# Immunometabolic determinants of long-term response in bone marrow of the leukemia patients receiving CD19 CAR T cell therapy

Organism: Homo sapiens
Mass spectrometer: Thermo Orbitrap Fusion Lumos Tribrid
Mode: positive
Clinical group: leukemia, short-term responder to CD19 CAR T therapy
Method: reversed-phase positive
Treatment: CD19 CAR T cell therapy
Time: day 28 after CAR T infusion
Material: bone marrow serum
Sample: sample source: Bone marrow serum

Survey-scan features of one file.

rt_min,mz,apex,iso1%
11.49,820.7703,1.3e6,-
11.49,726.3395,8.1e5,-
11.51,743.5207,1.3e6,-
11.51,741.9199,1.2e6,-
11.51,875.6098,1.1e6,-
11.51,829.5737,1.1e6,-
11.51,183.1017,1.0e6,-
11.51,808.5742,9.9e5,-
11.52,753.7273,1.7e6,-
11.52,750.5236,1.6e6,-
11.52,767.5335,1.4e6,-
11.52,820.5698,1.1e6,-
11.52,1001.2872,9.4e5,-
11.52,775.5358,9.2e5,-
11.53,249.1479,3.9e6,-
11.53,468.4410,2.0e6,-
11.53,771.3388,1.7e6,-
11.53,809.5637,1.1e6,-
11.53,876.6050,1.1e6,-
11.53,735.6793,9.4e5,-
11.53,791.8816,8.3e5,-
11.53,867.5999,8.2e5,-
11.54,249.6471,3.2e6,-
11.54,523.4354,2.7e6,-
11.54,711.4967,2.1e6,-
11.54,701.8241,1.9e6,-
11.54,803.3603,1.8e6,-
11.54,423.3836,1.7e6,-
11.54,341.3048,1.6e6,-
11.54,782.7465,1.5e6,-
11.54,742.1202,1.4e6,-
11.54,792.1540,1.4e6,-
11.54,858.7954,1.2e6,-
11.54,743.0162,1.1e6,-
11.54,831.5735,9.9e5,-
11.54,782.0419,9.3e5,-
11.54,864.8573,9.3e5,-
11.54,695.4889,8.9e5,-
11.55,744.7220,1.8e6,-
11.55,998.2879,1.5e6,-
11.55,674.4796,1.4e6,-
11.55,753.9277,1.3e6,-
11.55,677.4767,1.2e6,-
11.55,736.1169,1.2e6,-
11.55,729.5061,1.2e6,-
11.55,757.8596,1.2e6,-
11.55,686.2844,1.1e6,-
11.55,706.4941,1.1e6,-
11.55,732.7708,9.9e5,-
11.55,704.0954,9.2e5,-
11.55,695.2903,8.5e5,-
11.56,724.3088,2.1e6,-
11.56,774.1416,1.6e6,-
11.56,724.5084,1.4e6,-
11.56,687.4798,1.4e6,-
11.56,841.5817,1.2e6,-
11.56,715.5030,1.1e6,-
11.56,816.5694,8.8e5,-
11.56,767.6981,8.6e5,-
11.56,841.1831,8.3e5,-
11.57,753.5268,1.4e6,-
11.57,809.1622,1.4e6,-
11.57,841.3842,1.3e6,-
11.57,695.0891,1.2e6,-
11.57,744.5219,1.2e6,-
11.57,735.8456,1.1e6,-
11.57,708.9951,9.5e5,-
11.57,758.0278,8.9e5,-
11.57,724.1086,8.7e5,-
11.57,765.1355,8.6e5,-
11.58,178.2885,3.3e6,-
11.58,607.2528,3.0e6,-
11.58,745.1238,1.7e6,-
11.58,733.3138,1.6e6,-
11.58,762.1326,1.6e6,-
11.58,803.1592,1.5e6,-
11.58,721.5065,1.3e6,-
11.58,773.9408,1.2e6,-
11.58,765.3355,1.2e6,-
11.58,743.1841,1.2e6,-
11.58,745.5186,1.1e6,-
11.58,744.9240,1.0e6,-
11.58,686.4842,1.0e6,-
11.58,805.5646,9.4e5,-
11.58,667.1849,9.2e5,-
11.59,1169.5305,5.7e6,61
11.59,283.1078,5.2e6,-
11.59,642.1892,3.1e6,49
11.59,1168.5231,2.6e6,-
11.59,284.1156,2.4e6,-
11.59,285.1235,2.3e6,-
11.59,641.1906,2.2e6,-
11.59,1167.5159,1.8e6,-
11.59,782.9471,1.4e6,-
11.59,610.1840,1.3e6,52
11.59,850.5891,1.2e6,-
11.59,605.2369,1.1e6,-
11.59,1226.4516,1.1e6,59
11.59,842.3394,8.8e5,-
11.59,599.2497,8.6e5,-
